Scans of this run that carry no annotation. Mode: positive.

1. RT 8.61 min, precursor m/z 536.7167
m/z  Rel. Int. [%]
81.0293  31
99.0772  15
113.1355  9
117.0913  31
118.1000  25
120.9631  8
126.0408  11
175.1328  41
186.1355  12
193.1339  8
215.1427  22
221.1526  11
223.0630  12
234.1739  12
255.1577  12
281.2925  12
282.2780  100
283.2836  14
299.3047  21
343.1777  9
371.1115  15
389.2117  8
417.2328  10
518.2574  8
521.5987  8
525.3716  11
528.3887  8
534.7145  11

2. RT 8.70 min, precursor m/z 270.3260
m/z  Rel. Int. [%]
90.0584  55
98.9843  100
109.0281  63
171.1018  63
204.2070  61
206.2006  50
227.1239  61

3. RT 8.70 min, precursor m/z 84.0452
m/z  Rel. Int. [%]
83.0626  10
84.0450  100

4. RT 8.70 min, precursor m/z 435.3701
m/z  Rel. Int. [%]
87.0473  2
90.9806  3
98.9842  100
99.9900  3
116.9948  11
151.1084  2
178.9972  2
180.9189  2
180.9843  4
190.9017  3
196.9749  3
219.9894  2
227.2016  2
229.0003  3
230.0025  4
264.8492  4
267.1723  3
281.1079  2
313.2556  3
334.6942  2
352.1780  2
354.1913  2
432.3543  3
433.2550  2
433.2954  7

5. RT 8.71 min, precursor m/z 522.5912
m/z  Rel. Int. [%]
85.1017  4
89.0569  2
99.1184  4
117.0950  3
118.0904  4
155.1767  4
170.9156  4
175.0959  4
175.1352  4
177.1108  5
188.9029  3
190.9044  11
191.1765  4
203.0475  4
228.9937  2
244.1430  3
251.1255  3
270.2916  4
308.8360  3
331.1370  4
351.2166  3
451.0478  3
457.9621  3
513.8229  5
519.3427  3
519.5729  3
520.5812  9
522.5989  100

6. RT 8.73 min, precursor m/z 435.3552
m/z  Rel. Int. [%]
80.9732  3
97.1029  4
98.9838  100
116.9953  14
119.0839  3
157.1169  4
178.9663  4
180.9798  3
183.1752  4
199.8713  6
213.0065  4
229.0040  4
229.9937  3
267.1760  3
268.1722  5
321.1411  3
433.3363  3
433.4043  4

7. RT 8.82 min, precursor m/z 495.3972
m/z  Rel. Int. [%]
81.0685  2
85.0994  4
89.0591  3
98.9845  100
115.0746  5
116.9946  8
162.9080  3
168.0367  2
211.0381  2
223.1552  3
237.1644  3
242.2897  3
267.1698  14
269.1793  2
270.3047  3
305.2036  5
355.1843  3
412.0914  3
435.3549  13
435.5298  2
436.3592  2
437.6544  3
455.3437  3
456.3042  3
457.3422  9
458.3376  5
492.2961  2
492.5573  8

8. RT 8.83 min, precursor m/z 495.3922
m/z  Rel. Int. [%]
80.9720  3
85.1016  5
98.9836  100
100.9866  4
115.0717  3
116.9956  3
119.0036  3
133.1024  4
141.1649  4
195.0132  5
242.2778  6
267.1026  4
267.1688  25
269.3083  4
284.8211  3
296.8714  4
303.8423  4
306.9354  3
308.2026  4
334.2409  3
365.1705  3
371.7420  4
435.3567  28
436.3603  5
457.3392  10
458.3474  5
477.2839  4
493.7372  4

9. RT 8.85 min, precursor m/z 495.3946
m/z  Rel. Int. [%]
98.9840  100
100.9845  3
116.9943  10
173.1143  4
221.1381  3
226.2027  3
242.2824  5
266.1293  3
267.1632  5
268.1755  7
270.3191  3
283.1674  2
284.8271  4
285.1839  3
309.1097  3
337.2451  3
338.8493  3
384.7373  3
423.8456  5
435.3610  20
436.3720  5
457.3456  6
458.3416  8
473.9636  4
492.5466  8
493.2186  4
493.5453  5
493.8361  3

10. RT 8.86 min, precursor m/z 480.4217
m/z  Rel. Int. [%]
87.0424  10
98.9839  100
105.0676  5
116.9919  4
151.0094  4
153.0672  6
164.1502  4
226.2262  7
253.0443  4
267.1705  22
268.1656  8
269.1831  6
282.2788  10
309.0975  6
310.1175  4
311.2976  5
365.1671  14
366.1764  10
383.1782  4
396.9768  4
421.2185  5
423.2472  5
435.3528  4
436.3565  7
437.3741  9
446.4375  5
464.4209  4
478.2975  4

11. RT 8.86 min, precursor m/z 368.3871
m/z  Rel. Int. [%]
117.0911  10
163.1215  10
166.1561  12
172.1201  9
172.1662  13
190.0708  11
200.2039  17
206.8696  8
257.2726  6
268.9784  7
285.0170  8
327.1111  7
350.3145  8
368.3847  100

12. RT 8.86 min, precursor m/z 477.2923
m/z  Rel. Int. [%]
81.0680  1
98.9607  1
98.9838  100
116.9936  8
133.0818  1
153.0041  1
253.0447  3
267.1715  13
267.7766  2
268.1706  2
285.1824  1
309.1031  2
313.0231  1
313.1288  1
366.1728  4
421.2328  5
435.3600  14
436.3675  4
437.2476  1
472.5683  1
473.5796  1
474.3116  1
475.2672  2
475.2934  1
475.3506  1
477.2878  1

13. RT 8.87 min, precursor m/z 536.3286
m/z  Rel. Int. [%]
98.9839  16
101.0544  8
101.0775  25
102.0760  10
133.1007  10
177.1123  11
198.9074  35
225.0458  8
253.0408  21
281.2886  12
281.8841  8
282.2788  100
282.8739  11
299.3042  21
309.1009  14
368.1169  8
368.9891  13
396.3068  11
419.2254  9
421.2346  16
435.3578  11
454.3025  9
478.2939  14
497.3012  10
499.2641  10
533.3256  20
534.5085  8
534.5673  10

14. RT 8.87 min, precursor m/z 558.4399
m/z  Rel. Int. [%]
87.0453  9
98.9867  9
101.0964  11
117.0898  17
123.0890  8
124.0874  100
125.0768  8
126.0669  23
140.0682  5
175.1300  8
186.1244  23
195.8027  6
226.9479  5
245.1057  7
248.1438  7
278.2600  6
301.1935  5
326.2396  6
329.1830  6
389.2460  9
433.2561  6
435.3565  5
437.3679  6
457.2708  6
538.4993  7
554.8539  6
555.4391  5
556.3759  8

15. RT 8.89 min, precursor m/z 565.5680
m/z  Rel. Int. [%]
98.9833  12
108.0839  9
117.0915  29
175.1347  26
233.1700  14
254.2491  6
255.1549  6
267.1812  8
273.1844  7
281.2871  13
282.2782  82
283.2811  23
299.3127  9
309.3107  7
309.3389  6
310.3144  31
311.3069  12
312.3094  6
322.7500  7
327.3388  13
350.2122  7
400.2630  7
437.1868  6
437.7893  6
562.3430  9
562.5438  6
563.3806  12
565.5720  100

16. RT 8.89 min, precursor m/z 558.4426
m/z  Rel. Int. [%]
79.0652  9
85.0422  9
87.0451  10
98.9853  9
108.0867  21
115.0794  7
117.0900  29
122.0574  6
123.0936  9
124.0871  100
125.0833  17
126.0639  16
142.9358  11
149.1291  6
168.0753  9
203.1233  8
206.9114  7
273.1928  7
293.2141  11
309.8334  7
312.8868  6
343.7804  10
356.0895  9
385.2253  7
455.3249  9
515.3209  7
537.4965  7
555.0035  8

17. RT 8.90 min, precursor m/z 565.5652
m/z  Rel. Int. [%]
117.0913  22
143.0160  7
175.1371  20
191.1295  6
234.1741  5
281.2911  7
282.2411  9
282.2819  57
283.2777  8
299.3026  6
299.3262  5
309.3275  13
310.2743  5
310.3098  64
311.2799  6
311.3147  8
327.3320  12
328.3466  9
407.2497  6
408.2532  5
509.5805  5
553.3684  5
562.3167  6
562.3467  8
562.5846  5
563.2972  5
563.3793  6
565.5699  100

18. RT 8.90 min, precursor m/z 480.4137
m/z  Rel. Int. [%]
98.9835  100
116.9959  11
117.0918  5
118.8828  4
127.0567  8
148.0743  6
149.1194  7
256.2643  7
267.1718  23
283.1739  9
292.2296  5
295.0708  11
311.1334  6
319.1935  7
365.1788  6
415.3512  4
419.2480  8
435.3675  23
436.3691  6

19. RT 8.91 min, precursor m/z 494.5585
m/z  Rel. Int. [%]
85.1026  3
98.9009  2
98.9844  100
116.9956  5
125.1337  2
145.0797  2
145.1098  3
162.9078  2
165.0882  3
173.0257  3
189.1106  2
197.1732  3
223.1663  3
240.1470  3
254.2466  2
267.1153  3
267.1711  25
268.1759  6
269.1749  3
375.2474  2
377.3277  2
398.8002  2
435.1586  2
435.2935  2
435.3571  21
457.3366  4
488.8690  2
492.5372  7

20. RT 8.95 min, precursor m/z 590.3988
m/z  Rel. Int. [%]
81.0327  9
87.0444  7
98.9818  8
110.1030  9
117.0929  19
154.1222  6
158.1525  8
175.1277  11
186.1227  8
233.1734  8
286.1689  6
306.2114  9
310.3114  50
312.1828  8
313.2143  7
329.1984  7
331.2543  8
487.3215  14
488.3188  10
531.2444  16
565.2723  8
571.4976  12
587.3020  8
587.4236  11
587.5475  64
588.5490  13
590.4017  100

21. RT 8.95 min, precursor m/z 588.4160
m/z  Rel. Int. [%]
87.0422  40
115.0744  74
119.0956  42
151.0916  39
154.1202  58
157.1010  63
171.1037  53
173.1535  72
180.0210  63
186.1197  60
215.1422  49
225.1156  47
228.0890  40
232.9630  47
234.1763  37
247.8305  61
314.2072  49
325.2220  67
411.3648  39
429.2802  51
466.3836  60
485.3268  42
495.9944  39
517.2892  44
549.4670  47
558.0236  40
585.4804  58
586.0588  100

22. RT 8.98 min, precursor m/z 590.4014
m/z  Rel. Int. [%]
99.0819  6
117.0908  21
146.1145  7
149.0476  8
157.1016  5
157.1128  5
162.9053  5
166.1305  11
186.1222  5
198.1456  6
215.1694  6
229.9318  6
248.1585  5
256.2605  4
273.1957  6
310.3184  18
311.2853  10
325.2064  5
413.2900  5
475.1703  5
542.5126  6
570.4326  4
574.4638  5
583.4459  6
587.4919  8
587.5485  58
588.5576  38
590.4062  100

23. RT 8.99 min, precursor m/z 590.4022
m/z  Rel. Int. [%]
81.0320  7
87.0450  7
98.9833  5
117.0906  17
154.0857  5
157.1207  3
158.1548  3
166.0812  3
175.1355  12
198.9089  4
202.0930  4
215.1149  3
215.1517  3
233.1731  4
244.1668  6
310.3112  6
312.2896  3
325.2242  4
389.2476  4
423.2476  4
583.7544  4
587.2970  5
587.4122  7
587.4931  8
587.5504  78
588.5518  24
588.8934  3
590.4008  100

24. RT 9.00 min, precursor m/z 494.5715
m/z  Rel. Int. [%]
98.9855  37
109.1027  1
116.9941  2
141.0149  1
146.9091  1
171.0120  1
232.0715  1
252.1885  1
267.1316  1
267.1684  3
269.3049  1
285.0605  2
285.1845  2
309.1943  1
327.0004  1
327.1750  1
363.1602  1
435.2791  1
435.3578  10
436.3693  2
453.3222  1
457.3452  3
483.3921  1
492.1393  2
492.4992  4
492.5519  1
493.0668  1
494.5658  100

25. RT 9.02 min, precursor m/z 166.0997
m/z  Rel. Int. [%]
124.0505  6
124.0864  70
125.0800  9
149.0654  6
150.0734  3
166.0983  100

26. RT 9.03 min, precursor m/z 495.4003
m/z  Rel. Int. [%]
98.9844  100
100.9851  3
116.9970  6
147.1182  4
169.1995  3
199.1723  3
205.0744  5
240.2689  4
267.1738  25
268.1770  4
330.0977  3
365.4387  3
406.2878  4
435.3612  31
436.3686  14
437.3667  4
445.2520  3
449.2285  3
457.3391  21
480.3091  5
489.9856  4
491.1457  3
492.3131  4
492.3869  3
492.5539  9
493.2917  3
493.3296  3
493.5421  5

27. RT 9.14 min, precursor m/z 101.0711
m/z  Rel. Int. [%]
100.0749  21
100.1154  7
101.0708  100

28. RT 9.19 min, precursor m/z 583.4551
m/z  Rel. Int. [%]
83.0865  21
88.0466  22
98.9842  80
118.0938  32
146.1119  30
175.1329  54
186.1288  25
193.0950  21
225.8723  24
234.1577  31
282.2755  46
283.2803  20
297.2894  50
299.3047  23
300.3112  20
302.3753  29
310.3069  28
311.2931  51
313.1838  26
409.2159  25
515.2264  24
547.1218  37
564.5678  26
580.4048  29
581.2555  34
581.3072  38
581.4205  100
581.9239  57

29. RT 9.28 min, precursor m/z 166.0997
m/z  Rel. Int. [%]
80.9461  3
84.0438  6
85.0425  5
107.0620  3
111.0253  6
123.0894  3
124.0872  85
125.0780  6
125.0941  4
149.0765  5
166.0970  100

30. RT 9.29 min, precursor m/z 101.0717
m/z  Rel. Int. [%]
100.0754  31
101.0357  5
101.0715  100

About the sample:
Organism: Homo sapiens
Acquired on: maXis impact HD
Preparation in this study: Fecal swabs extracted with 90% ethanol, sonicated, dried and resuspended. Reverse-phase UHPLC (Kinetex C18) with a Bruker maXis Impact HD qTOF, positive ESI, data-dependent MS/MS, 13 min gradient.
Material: stool (fecal swab)
Extract: 90% ethanol-water
Method: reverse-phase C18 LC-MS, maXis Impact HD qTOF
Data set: American Gut Phase 1 - Metabolomics
